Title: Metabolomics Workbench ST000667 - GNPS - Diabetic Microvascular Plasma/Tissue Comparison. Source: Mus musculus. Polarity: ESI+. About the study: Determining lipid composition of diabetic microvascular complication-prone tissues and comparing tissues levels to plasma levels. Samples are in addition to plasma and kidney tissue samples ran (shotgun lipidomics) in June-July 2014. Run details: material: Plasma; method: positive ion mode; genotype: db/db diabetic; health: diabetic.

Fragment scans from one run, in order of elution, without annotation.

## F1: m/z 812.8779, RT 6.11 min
strong (>30%): 627.533 629.509
medium (5-30%): 184.071 185.077 186.076 341.302 623.494 753.501
weak (<5%): 425.266 550.323

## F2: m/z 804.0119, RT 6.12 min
strong (>30%): 184.074 782.563 783.571 784.565
medium (5-30%): 745.449 745.567 781.071 782.526 783.547 784.589
weak (<5%): 125.005 185.070 185.083 185.843 253.093 393.025 621.495

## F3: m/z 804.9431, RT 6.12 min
strong (>30%): 184.075 621.481 745.473
medium (5-30%): 313.286 597.473 599.482 746.560 769.457 780.526 780.551 783.549 784.579 785.570
weak (<5%): 185.085 341.183 782.552 782.580

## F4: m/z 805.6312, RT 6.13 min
strong (>30%): 184.073 746.481 782.570
medium (5-30%): 621.489 622.487 645.483 787.602
weak (<5%): 125.002 146.982 600.498 645.510 745.466 745.494 769.437 769.476 769.501 783.567 784.549 784.572 785.562 804.009

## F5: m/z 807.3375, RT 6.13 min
strong (>30%): 184.073
medium (5-30%): 125.000 185.076 804.971
weak (<5%): 86.098 166.063 496.339 803.980

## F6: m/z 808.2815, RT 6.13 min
strong (>30%): 184.073
medium (5-30%): 185.076
weak (<5%): 86.098 125.000 186.077 804.974

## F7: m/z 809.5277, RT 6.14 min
strong (>30%): 184.073 185.076
medium (5-30%): 186.077
weak (<5%): 125.000 806.570 806.980

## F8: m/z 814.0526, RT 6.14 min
strong (>30%): 628.537
medium (5-30%): 184.071 185.074 341.297 342.309 478.319 478.331 479.332 479.344 527.332 550.331 600.493 623.512 624.508 627.540 630.515 640.254 649.924 685.918 688.261 786.440 807.572 808.559 810.597
weak (<5%): 95.082 313.274 367.192 551.324

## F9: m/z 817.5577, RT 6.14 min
strong (>30%): 184.073 759.572 806.566
medium (5-30%): 645.484 758.569 769.472 807.570 808.577 809.579
weak (<5%): 185.076 550.321 623.486 758.508 782.571 783.568 784.577 804.536 805.558 810.567 810.593 811.564 811.588

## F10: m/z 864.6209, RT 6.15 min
strong (>30%): 806.564
medium (5-30%): 184.073 864.617

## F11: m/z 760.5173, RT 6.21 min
strong (>30%): 184.073 185.076
medium (5-30%): 125.000 186.078 758.127
weak (<5%): 86.097 497.341 498.345

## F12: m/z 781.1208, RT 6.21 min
strong (>30%): 184.073 597.484 721.477 758.565 759.570 760.572 761.575
medium (5-30%): 146.982 185.077 186.077 575.501 598.483 722.476 745.459 762.582
weak (<5%): 125.001 465.227 621.483 778.023

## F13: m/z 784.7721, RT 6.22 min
strong (>30%): 184.073 185.076
medium (5-30%): 186.077 782.045
weak (<5%): 86.097 125.000

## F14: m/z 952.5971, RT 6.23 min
strong (>30%): 758.566
medium (5-30%): 184.073 952.592

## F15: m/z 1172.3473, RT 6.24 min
strong (>30%): 758.576 780.549 782.567 804.551 1172.338
medium (5-30%): 184.071 621.488 721.471 722.476 745.479 759.569 760.555 781.541 783.570 792.566 792.605 794.586 805.553 806.533
weak (<5%): 597.486 718.596 759.544 759.591 768.573 781.575 792.592 793.607 793.679

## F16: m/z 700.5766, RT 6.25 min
strong (>30%): 264.268 520.509 682.561 700.572
medium (5-30%): 282.277 502.489 504.510
weak (<5%): 252.267 256.264 444.311 490.498 502.515 529.960 538.510

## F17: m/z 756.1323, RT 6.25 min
strong (>30%): 184.074
medium (5-30%): 185.073

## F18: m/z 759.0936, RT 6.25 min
strong (>30%): 184.073
medium (5-30%): 86.098 125.000 184.962 756.136
weak (<5%): 60.083 166.062 184.849 184.864 185.071 185.167 478.328 496.338 502.326 575.501

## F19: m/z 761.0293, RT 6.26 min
strong (>30%): 184.073 185.076
medium (5-30%): 125.000 186.077
weak (<5%): 86.098 758.129

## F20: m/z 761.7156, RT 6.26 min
strong (>30%): 184.073 185.076 186.077
medium (5-30%): 187.080 759.133
weak (<5%): 86.097 125.000

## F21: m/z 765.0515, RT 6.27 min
strong (>30%): 623.501
medium (5-30%): 624.505
weak (<5%): 313.275

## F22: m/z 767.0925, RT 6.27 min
strong (>30%): 758.566
medium (5-30%): 184.073 625.506
weak (<5%): 624.502 759.569

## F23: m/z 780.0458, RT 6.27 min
strong (>30%): 184.073 758.567 759.570
medium (5-30%): 760.573
weak (<5%): 124.999 185.075 597.493 624.509 721.472 780.048

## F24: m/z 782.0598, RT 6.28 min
strong (>30%): 184.073
medium (5-30%): 598.487 722.480 758.561
weak (<5%): 86.097 124.999 146.982 576.503 597.492 599.502 721.476 745.471 759.571 760.579 780.046 780.551 782.053

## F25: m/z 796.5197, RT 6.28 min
strong (>30%): 184.071 737.448 796.522
medium (5-30%): 759.566 784.573
weak (<5%): 124.999 162.955 185.075 198.087 621.467 766.604 781.548 782.561 783.576 785.608 794.036

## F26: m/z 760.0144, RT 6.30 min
strong (>30%): 184.073 185.076
medium (5-30%): 125.000 757.132
weak (<5%): 86.098 496.339 497.342

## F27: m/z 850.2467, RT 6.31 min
strong (>30%): 355.070 371.101 850.249
medium (5-30%): 223.062 281.051 341.019 429.087 445.118 503.110 792.589 815.209
weak (<5%): 184.074 221.083 225.039 266.998 268.976 285.004 297.081 299.058 359.028 389.114 415.032 503.092 519.138 577.126 593.163 731.517 759.557

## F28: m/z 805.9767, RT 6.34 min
strong (>30%): 184.073 784.582 785.585
medium (5-30%): 747.572 786.588
weak (<5%): 125.000 185.076 623.502 746.477 747.490 780.545

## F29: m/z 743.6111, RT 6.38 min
strong (>30%): 602.508 743.602
medium (5-30%): 184.072 314.279 600.505 601.511
weak (<5%): 313.274 315.280 316.290 575.474 575.495 599.488

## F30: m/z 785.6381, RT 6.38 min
strong (>30%): 184.073 185.076
medium (5-30%): 125.000 783.064
weak (<5%): 86.098 184.962 522.355 523.355 602.522
